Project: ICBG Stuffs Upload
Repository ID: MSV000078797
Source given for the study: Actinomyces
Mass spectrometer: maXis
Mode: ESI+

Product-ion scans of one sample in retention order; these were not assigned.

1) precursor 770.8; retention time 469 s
227.0 = 100; 159.0 = 47; 523.6 = 33; 294.9 = 32; 156.2 = 30; 362.9 = 30; 322.9 = 28; 227.9 = 27; 95.1 = 26; 417.2 = 26
754.4 = 24; 295.9 = 23; 638.1 = 23; 162.9 = 23

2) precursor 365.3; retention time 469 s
227.0 = 100; 113.0 = 77; 282.9 = 70; 284.3 = 67; 363.2 = 51; 296.2 = 16

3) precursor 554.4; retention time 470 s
554.4 = 100; 123.1 = 18; 483.3 = 16; 236.1 = 14; 493.4 = 14; 499.4 = 13; 262.9 = 13; 330.9 = 13; 503.9 = 13; 496.1 = 12
520.3 = 12; 301.9 = 12; 419.2 = 12; 186.4 = 11

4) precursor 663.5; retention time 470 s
663.5 = 100; 439.2 = 48; 59.3 = 39; 323.1 = 37; 640.7 = 37; 438.3 = 33; 582.9 = 32; 122.9 = 31; 319.1 = 31; 607.4 = 31
661.4 = 31; 149.1 = 30; 258.2 = 30; 328.1 = 30

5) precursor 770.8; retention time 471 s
227.0 = 100; 159.0 = 65; 767.0 = 34; 530.4 = 31; 143.1 = 30; 83.7 = 25; 443.3 = 25; 404.0 = 24; 232.9 = 24; 528.8 = 24
104.3 = 22; 311.2 = 22; 571.3 = 22; 460.4 = 22

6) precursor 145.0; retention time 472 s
132.0 = 100; 106.0 = 51; 50.7 = 47; 124.0 = 44; 120.1 = 40; 103.1 = 33; 54.4 = 29; 122.0 = 28; 67.6 = 25; 131.1 = 23

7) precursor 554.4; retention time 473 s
554.4 = 100; 509.6 = 36; 548.9 = 32; 372.2 = 30; 336.9 = 27; 551.4 = 27; 352.2 = 27; 227.0 = 25; 328.9 = 24; 444.8 = 24
304.2 = 23; 343.3 = 23; 551.7 = 22; 118.0 = 21

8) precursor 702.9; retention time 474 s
159.0 = 100; 227.0 = 94; 74.6 = 30; 362.9 = 30; 73.7 = 28; 247.1 = 28; 137.1 = 27; 134.0 = 26; 448.3 = 25; 671.9 = 25
330.9 = 25; 408.8 = 23; 484.3 = 23; 681.4 = 23

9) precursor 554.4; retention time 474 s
554.4 = 100; 551.3 = 17; 230.9 = 15; 94.9 = 14; 133.0 = 12; 144.0 = 11; 527.0 = 11; 552.3 = 11; 320.9 = 10; 76.1 = 10
332.2 = 10; 199.1 = 9; 214.0 = 9; 159.0 = 9

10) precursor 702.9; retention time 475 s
227.0 = 100; 159.0 = 70; 184.9 = 29; 371.2 = 25; 599.4 = 24; 298.0 = 23; 635.5 = 23; 113.6 = 22; 447.3 = 22; 585.0 = 22
122.9 = 21; 234.2 = 21; 699.4 = 20; 421.2 = 20

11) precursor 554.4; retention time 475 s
554.4 = 100; 146.1 = 28; 222.9 = 25; 552.4 = 24; 444.8 = 23; 252.9 = 21; 343.2 = 21; 550.6 = 21; 217.1 = 20; 264.9 = 20
279.2 = 20; 205.1 = 19; 399.2 = 19; 151.0 = 19

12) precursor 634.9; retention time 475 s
227.0 = 100; 159.0 = 43; 228.0 = 43; 173.5 = 25; 610.1 = 25; 227.0 = 23; 482.2 = 23; 65.2 = 22; 545.6 = 21; 574.4 = 20
308.0 = 19; 295.9 = 19; 159.0 = 18; 242.9 = 18

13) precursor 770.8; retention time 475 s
227.0 = 100; 159.0 = 30; 361.3 = 22; 198.1 = 22; 355.9 = 20; 486.1 = 20; 362.9 = 20; 700.4 = 19; 151.0 = 18; 433.2 = 18
627.5 = 18; 702.5 = 18; 287.2 = 17; 406.9 = 17

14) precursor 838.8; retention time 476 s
227.0 = 100; 159.0 = 38; 560.8 = 24; 109.8 = 23; 362.9 = 23; 495.1 = 23; 520.8 = 21; 672.4 = 21; 53.9 = 19; 78.2 = 19
151.1 = 19; 566.7 = 19; 292.1 = 19; 835.5 = 19

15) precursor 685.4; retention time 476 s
685.4 = 100; 375.3 = 26; 481.6 = 26; 632.4 = 26; 141.1 = 25; 498.4 = 25; 349.0 = 23; 135.0 = 22; 227.0 = 22; 361.0 = 22
418.9 = 21; 623.7 = 21; 683.4 = 21; 371.2 = 20

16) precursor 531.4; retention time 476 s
531.4 = 100; 531.4 = 66; 353.8 = 40; 159.0 = 38; 531.4 = 35; 227.1 = 34; 431.4 = 34; 100.5 = 33; 140.1 = 32; 372.3 = 32
529.5 = 32; 300.9 = 31; 233.1 = 30; 471.4 = 30

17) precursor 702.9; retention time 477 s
227.0 = 100; 683.1 = 25; 171.9 = 23; 640.8 = 23; 59.2 = 21; 474.8 = 21; 377.2 = 21; 137.1 = 21; 229.0 = 20; 613.6 = 20
70.0 = 19; 321.2 = 19; 85.8 = 19; 346.5 = 19

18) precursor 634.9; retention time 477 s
227.0 = 100; 159.0 = 47; 162.9 = 29; 192.1 = 28; 221.5 = 26; 459.3 = 25; 576.4 = 25; 554.4 = 23; 290.6 = 22; 362.9 = 22
91.0 = 21; 430.9 = 21; 81.2 = 20; 345.2 = 20

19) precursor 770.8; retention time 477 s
227.0 = 100; 159.0 = 44; 452.8 = 22; 770.5 = 22; 123.0 = 20; 240.9 = 20; 542.5 = 18; 362.9 = 18; 160.0 = 17; 71.3 = 16
181.1 = 16; 227.1 = 16; 569.4 = 16; 704.4 = 16

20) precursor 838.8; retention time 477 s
227.0 = 100; 362.9 = 91; 430.9 = 58; 159.0 = 28; 838.7 = 28; 294.9 = 27; 91.0 = 26; 363.0 = 24; 678.8 = 23; 289.1 = 23
305.2 = 22; 686.3 = 22; 322.9 = 22; 749.8 = 21

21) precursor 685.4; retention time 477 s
685.4 = 100; 274.7 = 41; 683.1 = 39; 528.8 = 38; 621.4 = 35; 644.1 = 34; 209.7 = 33; 357.2 = 33; 277.2 = 32; 284.9 = 32
299.1 = 32; 362.7 = 32; 186.7 = 30; 242.9 = 30

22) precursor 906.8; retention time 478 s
227.0 = 100; 159.0 = 34; 432.9 = 29; 430.9 = 28; 362.9 = 25; 294.9 = 21; 692.9 = 20; 50.9 = 19; 596.8 = 18; 874.6 = 18
478.8 = 16; 880.9 = 16; 432.9 = 15; 573.8 = 14

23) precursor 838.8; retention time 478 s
227.0 = 100; 362.9 = 61; 159.0 = 23; 294.9 = 22; 363.9 = 16; 391.3 = 15; 819.5 = 15; 766.5 = 14; 339.2 = 14; 213.0 = 12
251.1 = 12; 625.6 = 12; 813.9 = 12; 91.3 = 12

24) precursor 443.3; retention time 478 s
443.3 = 100; 271.4 = 38; 171.0 = 35; 56.0 = 33; 417.8 = 32; 327.6 = 31; 126.1 = 26; 396.4 = 26; 339.2 = 24; 416.2 = 24
224.7 = 19; 434.7 = 17; 372.2 = 15; 102.5 = 4

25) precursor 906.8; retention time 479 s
227.0 = 100; 294.9 = 44; 632.3 = 32; 242.1 = 28; 565.4 = 26; 175.0 = 24; 253.7 = 24; 710.3 = 24; 235.2 = 23; 165.1 = 23
195.2 = 23; 362.9 = 22; 62.6 = 22; 478.3 = 21

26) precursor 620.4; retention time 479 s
620.4 = 100; 587.4 = 43; 620.5 = 43; 359.3 = 42; 141.1 = 37; 227.0 = 37; 294.5 = 36; 466.6 = 34; 606.4 = 34; 446.8 = 32
618.7 = 32; 235.2 = 32; 391.2 = 32; 115.1 = 31

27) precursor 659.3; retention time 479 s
659.3 = 100; 495.3 = 29; 643.3 = 27; 602.4 = 24; 509.6 = 24; 252.9 = 23; 659.4 = 22; 639.4 = 22; 237.1 = 21; 392.2 = 21
627.4 = 21; 135.0 = 21; 209.1 = 21; 641.5 = 21

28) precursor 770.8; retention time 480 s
226.9 = 100; 159.0 = 39; 430.9 = 22; 362.9 = 17; 367.3 = 17; 768.7 = 16; 183.3 = 15; 496.8 = 14; 137.9 = 14; 233.0 = 13
113.8 = 13; 594.7 = 13; 499.1 = 13; 547.4 = 13

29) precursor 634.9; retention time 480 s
337.0 = 100; 581.2 = 82; 393.1 = 75; 227.0 = 50; 525.2 = 46; 147.1 = 36; 599.4 = 30; 394.1 = 28; 159.0 = 27; 582.3 = 23
598.4 = 21; 88.2 = 21; 163.0 = 21; 51.7 = 20

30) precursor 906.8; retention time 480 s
227.0 = 100; 430.9 = 35; 362.9 = 31; 613.6 = 28; 425.1 = 23; 295.0 = 22; 318.4 = 22; 269.1 = 21; 502.3 = 20; 319.2 = 20
571.3 = 20; 663.1 = 19; 229.0 = 18; 566.9 = 18

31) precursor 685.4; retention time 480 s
685.4 = 100; 683.4 = 57; 495.6 = 37; 82.9 = 34; 528.8 = 31; 619.4 = 31; 685.6 = 31; 464.9 = 30; 308.9 = 30; 561.4 = 30
574.7 = 29; 683.7 = 29; 345.2 = 28; 683.5 = 28

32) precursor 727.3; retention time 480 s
659.3 = 100; 660.3 = 34; 661.3 = 12; 686.5 = 12; 727.6 = 11; 320.9 = 10; 685.4 = 8; 350.9 = 8; 371.2 = 7; 646.9 = 7
308.3 = 7; 53.0 = 7; 123.1 = 7; 542.8 = 7

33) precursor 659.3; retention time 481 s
659.3 = 100; 391.2 = 4; 527.2 = 4; 461.3 = 3; 495.3 = 3; 145.6 = 3; 607.7 = 3; 521.7 = 3; 551.3 = 3; 439.2 = 3
419.3 = 2; 659.4 = 2; 128.6 = 2; 320.9 = 2

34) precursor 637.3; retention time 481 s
337.0 = 100; 581.2 = 93; 582.2 = 58; 393.1 = 53; 525.2 = 40; 526.2 = 36; 469.1 = 27; 227.0 = 21; 147.1 = 21; 169.1 = 18
338.0 = 17; 394.1 = 16; 226.9 = 16; 163.0 = 15

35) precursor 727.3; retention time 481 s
659.3 = 100; 660.3 = 51; 685.4 = 17; 677.3 = 16; 685.4 = 16; 686.4 = 7; 572.3 = 7; 371.2 = 6; 481.8 = 6; 601.1 = 6
502.9 = 6; 227.0 = 5; 133.1 = 5; 678.3 = 5

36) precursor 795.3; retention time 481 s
659.3 = 100; 660.3 = 67; 159.0 = 21; 795.6 = 16; 677.3 = 14; 795.5 = 14; 216.9 = 14; 793.7 = 13; 189.6 = 12; 530.8 = 12
661.4 = 12; 793.5 = 12; 228.0 = 11; 273.1 = 11

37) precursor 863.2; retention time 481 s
659.3 = 100; 159.0 = 87; 226.9 = 81; 660.3 = 38; 470.6 = 30; 135.0 = 27; 661.3 = 27; 524.8 = 26; 797.1 = 24; 227.1 = 23
662.8 = 23; 133.1 = 22; 253.9 = 22; 101.1 = 21

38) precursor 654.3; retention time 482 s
637.3 = 100; 337.0 = 92; 582.2 = 81; 581.2 = 69; 525.2 = 56; 581.3 = 47; 654.7 = 46; 393.1 = 43; 625.5 = 42; 239.0 = 36
456.7 = 36; 581.3 = 36; 638.3 = 36; 526.2 = 35

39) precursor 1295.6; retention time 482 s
659.3 = 100; 660.3 = 47; 596.9 = 29; 836.0 = 26; 155.9 = 25; 258.5 = 24; 661.3 = 24; 937.5 = 22; 313.0 = 21; 456.9 = 21
89.3 = 21; 243.0 = 20; 226.9 = 18; 302.2 = 18

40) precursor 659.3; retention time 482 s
659.3 = 100; 391.2 = 14; 252.9 = 11; 408.2 = 9; 49.2 = 9; 391.2 = 9; 495.3 = 8; 255.2 = 8; 159.1 = 7; 184.9 = 7
366.9 = 7; 459.2 = 7; 185.9 = 7; 252.2 = 7

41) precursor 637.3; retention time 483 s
227.0 = 100; 337.0 = 47; 581.2 = 47; 525.2 = 46; 582.2 = 44; 393.1 = 43; 159.0 = 37; 582.3 = 36; 159.1 = 27; 239.0 = 25
449.0 = 23; 560.3 = 20; 371.8 = 19; 590.7 = 19

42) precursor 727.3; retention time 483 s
659.3 = 100; 686.4 = 66; 685.4 = 62; 660.3 = 57; 661.3 = 36; 135.0 = 29; 470.1 = 29; 159.0 = 27; 320.9 = 24; 681.5 = 24
493.6 = 23; 687.4 = 22; 272.1 = 21; 373.2 = 21

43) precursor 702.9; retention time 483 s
659.3 = 100; 660.3 = 77; 227.0 = 56; 159.0 = 42; 661.3 = 17; 700.0 = 11; 277.1 = 11; 284.8 = 10; 220.1 = 9; 662.4 = 9
229.0 = 9; 335.0 = 9; 678.3 = 9; 161.0 = 8

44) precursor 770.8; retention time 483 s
227.0 = 100; 767.6 = 20; 159.0 = 20; 766.5 = 19; 58.7 = 18; 751.5 = 16; 289.1 = 16; 746.5 = 15; 768.4 = 14; 159.0 = 14
419.3 = 14; 191.1 = 14; 277.8 = 14; 767.5 = 14

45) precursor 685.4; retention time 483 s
685.4 = 100; 668.7 = 29; 317.2 = 27; 638.3 = 26; 117.2 = 25; 374.2 = 24; 662.5 = 24; 660.1 = 24; 139.1 = 23; 227.0 = 23
430.2 = 23; 497.3 = 23; 420.9 = 23; 159.0 = 22

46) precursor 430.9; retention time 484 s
159.0 = 100; 128.1 = 24; 259.1 = 24; 227.1 = 23; 431.2 = 22; 128.2 = 20; 192.1 = 20; 161.0 = 18; 429.3 = 17; 311.3 = 15
184.9 = 13; 266.4 = 13; 387.2 = 13; 337.0 = 11

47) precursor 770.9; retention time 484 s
227.0 = 100; 159.0 = 29; 227.9 = 28; 362.9 = 21; 133.1 = 16; 264.2 = 16; 106.8 = 16; 123.1 = 15; 362.9 = 15; 734.4 = 14
399.3 = 14; 216.9 = 13; 749.5 = 13; 767.0 = 13

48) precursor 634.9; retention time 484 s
227.0 = 100; 159.0 = 51; 581.2 = 20; 228.0 = 18; 252.9 = 17; 634.6 = 16; 70.0 = 15; 600.8 = 15; 135.2 = 15; 609.1 = 15
156.8 = 15; 634.5 = 14; 632.4 = 13; 130.2 = 13

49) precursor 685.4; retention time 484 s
685.4 = 100; 683.4 = 33; 627.7 = 27; 227.0 = 24; 673.2 = 24; 409.3 = 24; 292.2 = 22; 604.2 = 22; 439.2 = 22; 450.7 = 22
92.2 = 21; 291.2 = 21; 372.3 = 21; 195.6 = 19

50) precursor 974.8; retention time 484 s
227.0 = 100; 498.9 = 46; 362.9 = 40; 430.9 = 35; 516.8 = 31; 683.3 = 27; 358.2 = 26; 159.0 = 26; 589.4 = 25; 682.2 = 23
546.4 = 22; 686.8 = 22; 118.2 = 22; 474.9 = 21

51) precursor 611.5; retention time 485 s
115.1 = 100; 352.3 = 83; 369.3 = 67; 576.4 = 56; 497.9 = 55; 338.3 = 54; 465.3 = 54; 100.7 = 51; 609.4 = 50; 370.3 = 49
351.4 = 47; 353.3 = 47; 98.1 = 44; 57.0 = 42

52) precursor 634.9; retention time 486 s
227.0 = 100; 159.0 = 60; 433.0 = 30; 634.5 = 28; 228.0 = 24; 363.3 = 23; 604.3 = 22; 628.2 = 22; 212.2 = 21; 433.3 = 20
525.2 = 20; 605.9 = 20; 160.0 = 19; 211.4 = 19

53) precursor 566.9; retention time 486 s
227.0 = 100; 159.0 = 92; 264.2 = 56; 307.3 = 53; 300.9 = 52; 91.8 = 51; 160.0 = 46; 565.4 = 46; 133.0 = 45; 237.1 = 44
133.5 = 43; 235.1 = 43; 240.9 = 43; 298.9 = 43

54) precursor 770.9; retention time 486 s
227.0 = 100; 362.9 = 41; 159.0 = 26; 222.9 = 11; 357.2 = 11; 580.3 = 11; 48.5 = 10; 691.1 = 10; 214.9 = 10; 466.9 = 10
618.8 = 9; 291.2 = 9; 294.9 = 9; 560.4 = 9

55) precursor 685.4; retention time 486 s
685.4 = 100; 682.8 = 28; 94.4 = 16; 353.3 = 16; 115.1 = 15; 683.8 = 15; 683.6 = 13; 159.0 = 13; 264.0 = 13; 594.4 = 12
311.3 = 12; 526.8 = 12; 672.7 = 12; 228.0 = 12

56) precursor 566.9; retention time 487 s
227.0 = 100; 159.0 = 99; 544.0 = 31; 392.1 = 28; 270.9 = 25; 564.4 = 25; 140.5 = 24; 316.1 = 24; 567.1 = 24; 139.1 = 23
158.1 = 23; 160.0 = 23; 279.1 = 23; 179.1 = 22

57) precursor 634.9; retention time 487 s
226.9 = 100; 159.0 = 59; 227.9 = 30; 144.1 = 29; 230.9 = 27; 98.0 = 26; 600.2 = 24; 122.3 = 24; 599.9 = 24; 605.4 = 24
75.1 = 23; 614.4 = 23; 160.0 = 22; 221.1 = 22

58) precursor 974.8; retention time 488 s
227.0 = 100; 430.9 = 35; 362.9 = 28; 363.0 = 27; 101.5 = 22; 498.9 = 22; 188.1 = 20; 768.0 = 19; 287.2 = 19; 738.4 = 18
363.9 = 18; 174.2 = 17; 567.9 = 17; 355.1 = 16

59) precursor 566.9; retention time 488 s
226.9 = 100; 159.0 = 72; 91.0 = 36; 218.9 = 32; 351.3 = 32; 161.0 = 28; 219.1 = 28; 417.2 = 24; 342.9 = 24; 280.9 = 23
161.2 = 23; 134.3 = 22; 216.7 = 22; 235.1 = 21

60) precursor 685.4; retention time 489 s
685.4 = 100; 643.3 = 40; 193.1 = 36; 466.8 = 36; 262.4 = 34; 606.8 = 34; 669.7 = 32; 683.2 = 31; 310.1 = 30; 433.3 = 30
87.9 = 28; 555.5 = 28; 56.4 = 26; 117.1 = 26

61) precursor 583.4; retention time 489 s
583.4 = 100; 554.4 = 23; 230.9 = 23; 159.0 = 22; 226.9 = 21; 223.1 = 21; 243.0 = 20; 580.4 = 20; 176.0 = 19; 174.9 = 18
562.0 = 18; 567.3 = 18; 159.0 = 18; 254.9 = 18

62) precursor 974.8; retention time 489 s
227.0 = 100; 362.9 = 21; 159.0 = 18; 430.9 = 18; 711.5 = 18; 403.3 = 17; 404.8 = 17; 319.0 = 16; 227.0 = 15; 702.9 = 15
737.9 = 14; 582.7 = 14; 255.1 = 14; 87.5 = 13

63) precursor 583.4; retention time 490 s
583.4 = 100; 583.5 = 20; 581.4 = 20; 581.7 = 20; 389.2 = 19; 335.0 = 18; 262.9 = 18; 108.0 = 17; 383.2 = 17; 427.3 = 17
495.3 = 17; 99.6 = 17; 185.1 = 17; 205.2 = 17

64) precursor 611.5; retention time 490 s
609.3 = 100; 115.1 = 74; 160.4 = 61; 159.0 = 59; 575.8 = 56; 320.9 = 52; 349.2 = 50; 611.8 = 47; 201.0 = 46; 134.0 = 45
207.1 = 45; 414.3 = 45; 163.1 = 42; 576.4 = 42

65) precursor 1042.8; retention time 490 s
226.9 = 100; 430.9 = 41; 362.9 = 39; 128.7 = 33; 606.8 = 29; 779.2 = 29; 228.0 = 28; 229.0 = 28; 421.2 = 28; 363.9 = 26
431.9 = 26; 597.1 = 26; 159.0 = 26; 189.0 = 26

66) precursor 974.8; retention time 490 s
227.0 = 100; 159.0 = 61; 430.9 = 45; 362.9 = 26; 51.7 = 20; 111.5 = 20; 764.0 = 20; 431.0 = 20; 151.4 = 19; 431.9 = 18
822.0 = 18; 880.7 = 18; 309.2 = 17; 322.2 = 17

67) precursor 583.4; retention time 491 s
583.4 = 100; 242.9 = 33; 545.4 = 23; 181.1 = 20; 344.9 = 19; 583.5 = 18; 237.1 = 18; 280.9 = 18; 330.9 = 18; 517.5 = 18
202.0 = 17; 227.0 = 17; 420.8 = 17; 581.3 = 16

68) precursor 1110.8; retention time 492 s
362.9 = 100; 227.0 = 97; 159.0 = 85; 430.9 = 73; 566.9 = 52; 683.2 = 50; 798.7 = 49; 242.9 = 48; 447.4 = 48; 378.9 = 44
988.7 = 43; 293.0 = 42; 109.8 = 41; 638.8 = 41

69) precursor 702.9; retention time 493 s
227.0 = 100; 159.0 = 84; 230.9 = 21; 191.7 = 17; 608.7 = 15; 208.9 = 15; 209.8 = 14; 227.0 = 14; 678.8 = 13; 408.3 = 13
699.5 = 13; 84.6 = 12; 187.1 = 12; 586.8 = 12

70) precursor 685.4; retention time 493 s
685.4 = 100; 226.9 = 19; 230.9 = 19; 535.4 = 17; 135.0 = 17; 331.9 = 17; 441.3 = 17; 159.0 = 16; 289.9 = 16; 413.3 = 16
683.1 = 15; 609.1 = 14; 436.8 = 14; 640.5 = 14

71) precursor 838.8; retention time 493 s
227.0 = 100; 159.0 = 46; 362.9 = 46; 294.9 = 26; 430.9 = 22; 498.9 = 21; 74.4 = 16; 320.2 = 16; 113.6 = 15; 439.2 = 15
371.2 = 14; 86.3 = 14; 829.0 = 14; 452.9 = 13

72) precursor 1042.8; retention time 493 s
227.0 = 100; 498.9 = 30; 420.9 = 20; 420.3 = 18; 690.3 = 18; 697.8 = 18; 159.0 = 18; 708.8 = 18; 214.9 = 17; 325.2 = 17
491.3 = 17; 806.0 = 17; 498.9 = 16; 362.9 = 16

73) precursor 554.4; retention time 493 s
554.4 = 100; 338.9 = 30; 73.4 = 30; 162.9 = 27; 240.9 = 27; 217.0 = 26; 171.1 = 25; 159.0 = 25; 159.1 = 24; 552.3 = 24
216.1 = 23; 363.1 = 23; 437.6 = 23; 246.1 = 23

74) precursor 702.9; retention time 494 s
227.0 = 100; 159.0 = 62; 228.0 = 12; 154.0 = 11; 60.3 = 10; 430.9 = 10; 395.2 = 10; 311.2 = 10; 228.0 = 10; 61.2 = 9
118.0 = 9; 667.4 = 9; 363.2 = 9; 349.3 = 9

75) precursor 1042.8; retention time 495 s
227.0 = 100; 430.9 = 47; 362.9 = 41; 159.0 = 40; 585.8 = 31; 566.9 = 26; 678.7 = 24; 248.3 = 23; 756.2 = 23; 214.3 = 23
298.9 = 23; 499.0 = 22; 608.8 = 21; 133.9 = 21

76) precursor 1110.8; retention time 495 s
226.9 = 100; 362.9 = 89; 159.0 = 75; 498.9 = 74; 218.9 = 54; 430.9 = 52; 78.3 = 51; 431.9 = 50; 595.4 = 50; 702.3 = 50
678.8 = 49; 705.6 = 49; 355.9 = 48; 405.2 = 48

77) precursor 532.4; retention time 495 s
532.4 = 100; 159.0 = 87; 172.1 = 67; 324.2 = 62; 185.1 = 60; 357.1 = 56; 144.9 = 55; 203.1 = 55; 471.4 = 55; 482.4 = 55
108.1 = 53; 403.9 = 51; 265.1 = 50; 330.2 = 50

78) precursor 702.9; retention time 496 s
227.0 = 100; 159.0 = 67; 160.0 = 19; 481.6 = 14; 439.1 = 14; 639.9 = 14; 401.8 = 13; 699.5 = 12; 106.2 = 11; 159.0 = 11
548.0 = 11; 91.0 = 11; 228.0 = 11; 268.2 = 11

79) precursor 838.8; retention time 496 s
227.0 = 100; 159.0 = 71; 430.9 = 30; 430.9 = 28; 362.9 = 28; 431.9 = 22; 78.6 = 15; 339.1 = 14; 598.8 = 14; 320.3 = 13
682.7 = 13; 118.5 = 13; 159.0 = 13; 228.0 = 13

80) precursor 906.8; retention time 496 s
227.0 = 100; 430.9 = 40; 362.9 = 34; 634.9 = 22; 693.7 = 20; 159.0 = 19; 222.3 = 16; 226.7 = 15; 243.9 = 13; 161.0 = 12
330.9 = 12; 366.9 = 12; 195.8 = 11; 297.1 = 11

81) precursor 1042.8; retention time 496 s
227.0 = 100; 430.9 = 59; 363.0 = 41; 294.9 = 38; 362.9 = 35; 295.0 = 31; 189.1 = 31; 365.0 = 29; 899.7 = 28; 783.4 = 27
198.0 = 26; 601.5 = 26; 547.3 = 25; 585.4 = 25

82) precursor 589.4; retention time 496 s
589.4 = 100; 188.9 = 29; 298.9 = 27; 159.4 = 27; 227.1 = 27; 554.3 = 23; 529.5 = 23; 555.9 = 22; 589.7 = 22; 195.1 = 22
252.9 = 22; 420.8 = 22; 587.9 = 21; 571.5 = 20

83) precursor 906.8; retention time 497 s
227.0 = 100; 430.9 = 82; 294.9 = 45; 159.0 = 33; 362.9 = 30; 498.9 = 30; 431.9 = 27; 661.8 = 26; 547.3 = 25; 431.0 = 24
367.9 = 23; 91.9 = 22; 256.1 = 22; 903.6 = 22

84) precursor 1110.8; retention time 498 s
227.0 = 100; 430.9 = 71; 498.9 = 31; 796.8 = 29; 362.9 = 27; 682.5 = 27; 700.0 = 23; 235.1 = 22; 861.5 = 22; 221.0 = 20
319.2 = 20; 673.6 = 20; 869.7 = 20; 292.2 = 20

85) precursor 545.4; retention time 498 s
545.4 = 100; 129.0 = 22; 350.8 = 22; 526.6 = 21; 206.1 = 19; 236.2 = 19; 320.9 = 19; 259.0 = 19; 499.4 = 19; 543.5 = 18
445.6 = 18; 135.0 = 17; 395.2 = 17; 293.2 = 17

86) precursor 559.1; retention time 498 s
559.1 = 100; 515.3 = 52; 559.4 = 44; 559.4 = 41; 113.1 = 39; 91.0 = 38; 308.9 = 38; 126.3 = 37; 352.9 = 36; 159.0 = 35
383.9 = 35; 162.9 = 34; 240.9 = 33; 210.1 = 33

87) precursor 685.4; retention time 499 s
685.4 = 100; 683.5 = 44; 640.1 = 33; 227.0 = 28; 349.1 = 27; 682.5 = 26; 683.8 = 26; 552.9 = 25; 683.6 = 24; 682.7 = 23
372.9 = 22; 452.7 = 22; 266.9 = 22; 227.0 = 21

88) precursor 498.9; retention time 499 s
227.0 = 100; 159.0 = 79; 496.3 = 35; 496.4 = 34; 249.0 = 34; 401.4 = 34; 183.1 = 32; 262.9 = 31; 91.0 = 31; 159.0 = 31
162.9 = 31; 184.9 = 31; 322.9 = 31; 144.9 = 30

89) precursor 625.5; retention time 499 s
115.1 = 100; 319.3 = 32; 357.3 = 31; 383.3 = 31; 384.3 = 29; 383.3 = 28; 403.4 = 28; 97.1 = 27; 132.9 = 24; 365.3 = 23
369.3 = 23; 589.8 = 22; 149.1 = 22; 625.5 = 21

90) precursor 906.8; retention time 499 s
159.0 = 100; 362.9 = 78; 227.0 = 73; 430.9 = 69; 498.9 = 57; 173.0 = 48; 903.6 = 43; 455.8 = 37; 91.5 = 36; 227.0 = 34
227.0 = 34; 474.9 = 34; 170.4 = 33; 655.9 = 33

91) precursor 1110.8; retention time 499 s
227.0 = 100; 362.9 = 98; 430.9 = 66; 159.0 = 55; 294.9 = 53; 498.9 = 48; 728.7 = 48; 174.9 = 43; 242.9 = 40; 777.3 = 39
595.3 = 39; 751.5 = 38; 228.0 = 36; 917.0 = 36
